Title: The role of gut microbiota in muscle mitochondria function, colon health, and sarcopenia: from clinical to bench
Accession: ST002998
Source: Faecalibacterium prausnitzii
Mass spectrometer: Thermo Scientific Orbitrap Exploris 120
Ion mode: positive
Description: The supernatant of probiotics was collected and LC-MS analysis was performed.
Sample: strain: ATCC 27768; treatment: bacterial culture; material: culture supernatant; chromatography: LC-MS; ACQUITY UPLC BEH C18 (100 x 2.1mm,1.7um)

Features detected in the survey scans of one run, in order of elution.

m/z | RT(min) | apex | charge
677.8 | 3.89 | 7.9e5 | 1
713.4 | 3.89 | 7.1e5 | -
715.3 | 3.89 | 5.9e5 | -
685.8 | 3.89 | 5.8e5 | -
728.7 | 3.89 | 5.6e5 | 1
240.1 | 3.89 | 5.3e5 | -
736.4 | 3.89 | 4.5e5 | -
841.4 | 3.89 | 4.2e5 | -
499.3 | 3.89 | 3.9e5 | -
775.4 | 3.89 | 3.3e5 | -
1092.5 | 3.89 | 3.2e5 | -
789.3 | 3.89 | 2.9e5 | -
241.7 | 3.89 | 2.6e5 | -
532.3 | 3.89 | 2.5e5 | -
589.3 | 3.90 | 2.5e6 | -
770.4 | 3.90 | 9.5e5 | 1
588.3 | 3.90 | 8.7e5 | -
396.2 | 3.90 | 7.1e5 | -
395.2 | 3.90 | 6.7e5 | -
685.3 | 3.90 | 6.3e5 | 1
421.2 | 3.90 | 6.1e5 | -
312.1 | 3.90 | 4.7e5 | -
799.3 | 3.90 | 4.1e5 | -
709.2 | 3.90 | 2.8e5 | -
332.7 | 3.90 | 1.9e5 | -
582.8 | 3.91 | 2.3e6 | -
74.0 | 3.91 | 2.1e6 | -
135.0 | 3.91 | 2.0e6 | -
201.1 | 3.91 | 1.9e6 | -
647.0 | 3.91 | 1.7e6 | -
657.3 | 3.91 | 1.6e6 | 1
289.2 | 3.91 | 1.4e6 | -
271.1 | 3.91 | 1.3e6 | -
533.3 | 3.91 | 1.3e6 | -
729.0 | 3.91 | 1.1e6 | -
306.1 | 3.91 | 8.9e5 | -
72.1 | 3.91 | 7.7e5 | -
750.4 | 3.91 | 6.4e5 | -
182.1 | 3.91 | 6.3e5 | -
288.2 | 3.91 | 6.2e5 | -
588.8 | 3.91 | 6.0e5 | -
585.4 | 3.91 | 5.5e5 | -
356.1 | 3.91 | 3.9e5 | -
278.1 | 3.91 | 1.9e5 | -
462.2 | 3.92 | 3.1e6 | 1
341.2 | 3.92 | 2.8e6 | -
422.2 | 3.92 | 2.5e6 | -
343.2 | 3.92 | 2.5e6 | -
646.7 | 3.92 | 1.5e6 | 1
696.3 | 3.92 | 1.1e6 | -
263.7 | 3.92 | 1.1e6 | -
185.1 | 3.92 | 9.3e5 | -
284.2 | 3.92 | 7.6e5 | -
675.1 | 3.92 | 7.3e5 | -
467.2 | 3.92 | 6.2e5 | -
291.1 | 3.92 | 6.0e5 | -
737.9 | 3.92 | 5.5e5 | -
975.5 | 3.92 | 4.5e5 | -
1063.0 | 3.92 | 4.3e5 | -
976.0 | 3.92 | 4.0e5 | -
1100.5 | 3.92 | 3.8e5 | -
496.2 | 3.92 | 3.2e5 | -
614.3 | 3.92 | 2.9e5 | -
995.5 | 3.92 | 2.9e5 | -
417.2 | 3.93 | 3.2e6 | -
333.2 | 3.93 | 3.0e6 | -
661.4 | 3.93 | 2.4e6 | 1
626.4 | 3.93 | 2.1e6 | 1
661.9 | 3.93 | 2.0e6 | -
518.2 | 3.93 | 1.9e6 | -
648.3 | 3.93 | 1.8e6 | -
259.6 | 3.93 | 1.7e6 | -
625.8 | 3.93 | 1.6e6 | -
247.1 | 3.93 | 1.0e6 | -
514.3 | 3.93 | 8.0e5 | -
574.3 | 3.93 | 7.8e5 | -
666.8 | 3.93 | 6.9e5 | -
471.3 | 3.93 | 6.5e5 | -
311.1 | 3.93 | 5.8e5 | -
731.3 | 3.93 | 5.8e5 | 1
359.2 | 3.93 | 5.7e5 | -
674.3 | 3.93 | 5.5e5 | -
575.3 | 3.93 | 5.5e5 | -
1062.5 | 3.93 | 5.4e5 | -
237.1 | 3.93 | 4.7e5 | -
410.2 | 3.93 | 4.5e5 | -
730.9 | 3.93 | 4.4e5 | -
805.4 | 3.93 | 4.3e5 | -
721.3 | 3.93 | 4.0e5 | -
641.4 | 3.93 | 3.6e5 | -
915.5 | 3.93 | 3.5e5 | -
225.1 | 3.93 | 3.1e5 | -
523.2 | 3.94 | 2.5e6 | -
408.2 | 3.94 | 2.5e6 | -
742.4 | 3.94 | 2.3e6 | 1
484.2 | 3.94 | 1.9e6 | -
612.1 | 3.94 | 1.5e6 | -
729.3 | 3.94 | 1.2e6 | 1
890.4 | 3.94 | 1.1e6 | -
493.2 | 3.94 | 1.0e6 | -
1004.5 | 3.94 | 9.7e5 | 1
1005.0 | 3.94 | 9.6e5 | -
559.3 | 3.94 | 9.2e5 | -
443.2 | 3.94 | 7.6e5 | -
915.0 | 3.94 | 5.4e5 | -
800.4 | 3.94 | 5.3e5 | -
667.3 | 3.94 | 5.2e5 | -
981.0 | 3.94 | 3.7e5 | -
429.2 | 3.94 | 3.5e5 | -
980.5 | 3.94 | 3.2e5 | -
671.4 | 3.95 | 1.3e6 | -
162.1 | 3.95 | 1.1e6 | -
178.1 | 3.95 | 9.2e5 | -
180.1 | 3.95 | 9.0e5 | -
618.3 | 3.95 | 9.0e5 | -
762.4 | 3.95 | 8.7e5 | -
656.3 | 3.95 | 6.9e5 | -
755.9 | 3.95 | 4.5e5 | -
756.4 | 3.95 | 3.9e5 | -
804.4 | 3.95 | 3.9e5 | -
684.9 | 3.95 | 3.3e5 | -
796.4 | 3.95 | 3.1e5 | -
681.4 | 3.95 | 2.9e5 | -
171.1 | 3.95 | 2.8e5 | -
515.3 | 3.96 | 1.9e6 | -
517.3 | 3.96 | 1.9e6 | -
476.2 | 3.96 | 1.3e6 | -
697.4 | 3.96 | 1.3e6 | -
243.1 | 3.96 | 1.0e6 | -
652.1 | 3.96 | 9.1e5 | -
573.3 | 3.96 | 8.0e5 | -
519.3 | 3.96 | 8.0e5 | -
314.2 | 3.96 | 7.7e5 | -
802.4 | 3.96 | 7.2e5 | -
632.3 | 3.96 | 6.4e5 | -
723.3 | 3.96 | 4.8e5 | -
768.4 | 3.96 | 4.4e5 | -
310.1 | 3.96 | 2.9e5 | -
911.4 | 3.96 | 2.9e5 | -
647.9 | 3.96 | 2.4e5 | -
440.2 | 3.97 | 1.7e6 | -
274.1 | 3.97 | 1.5e6 | -
241.1 | 3.97 | 1.4e6 | -
295.1 | 3.97 | 1.1e6 | -
407.2 | 3.97 | 9.5e5 | -
676.3 | 3.97 | 7.9e5 | -
169.1 | 3.97 | 7.0e5 | -
676.9 | 3.97 | 5.8e5 | -
792.4 | 3.97 | 5.0e5 | -
634.3 | 3.97 | 4.6e5 | -
128.1 | 3.97 | 3.9e5 | -
654.8 | 3.97 | 3.5e5 | -
556.3 | 3.97 | 3.4e5 | -
437.2 | 3.97 | 2.9e5 | -
184.1 | 3.97 | 2.4e5 | -
199.1 | 3.97 | 2.3e5 | -
535.2 | 3.99 | 2.9e6 | 1
635.3 | 3.99 | 2.0e6 | 1
660.3 | 3.99 | 1.6e6 | -
335.2 | 3.99 | 1.4e6 | -
604.3 | 3.99 | 1.4e6 | 1
347.2 | 3.99 | 1.3e6 | -
589.3 | 3.99 | 1.1e6 | -
704.3 | 3.99 | 1.0e6 | 1
589.8 | 3.99 | 9.8e5 | -
534.3 | 3.99 | 8.8e5 | -
629.2 | 3.99 | 7.6e5 | -
557.2 | 3.99 | 6.4e5 | -
511.2 | 3.99 | 6.1e5 | -
722.8 | 3.99 | 5.2e5 | -
695.7 | 3.99 | 4.2e5 | -
479.3 | 3.99 | 4.1e5 | -
461.2 | 3.99 | 4.0e5 | -
76.7 | 3.99 | 4.0e5 | -
735.3 | 3.99 | 3.8e5 | -
1000.5 | 3.99 | 2.8e5 | -
541.3 | 3.99 | 2.3e5 | -
538.2 | 3.99 | 2.2e5 | -
715.4 | 3.99 | 2.2e5 | -
859.9 | 3.99 | 2.1e5 | -
596.4 | 4.00 | 3.1e6 | 1
619.4 | 4.00 | 6.7e5 | 1
910.4 | 4.00 | 6.3e5 | -
722.3 | 4.00 | 6.2e5 | -
689.3 | 4.00 | 5.7e5 | -
696.0 | 4.00 | 5.5e5 | -
829.4 | 4.00 | 5.2e5 | -
927.5 | 4.00 | 4.5e5 | -
313.1 | 4.00 | 4.4e5 | -
608.3 | 4.01 | 2.6e6 | -
316.1 | 4.01 | 1.8e6 | -
403.2 | 4.01 | 1.7e6 | -
512.2 | 4.01 | 1.5e6 | 1
318.1 | 4.01 | 1.2e6 | -
551.3 | 4.01 | 1.1e6 | 1
266.1 | 4.01 | 1.0e6 | 1
192.1 | 4.01 | 8.4e5 | -
483.2 | 4.01 | 8.0e5 | -
358.1 | 4.01 | 7.0e5 | -
613.4 | 4.01 | 6.4e5 | -
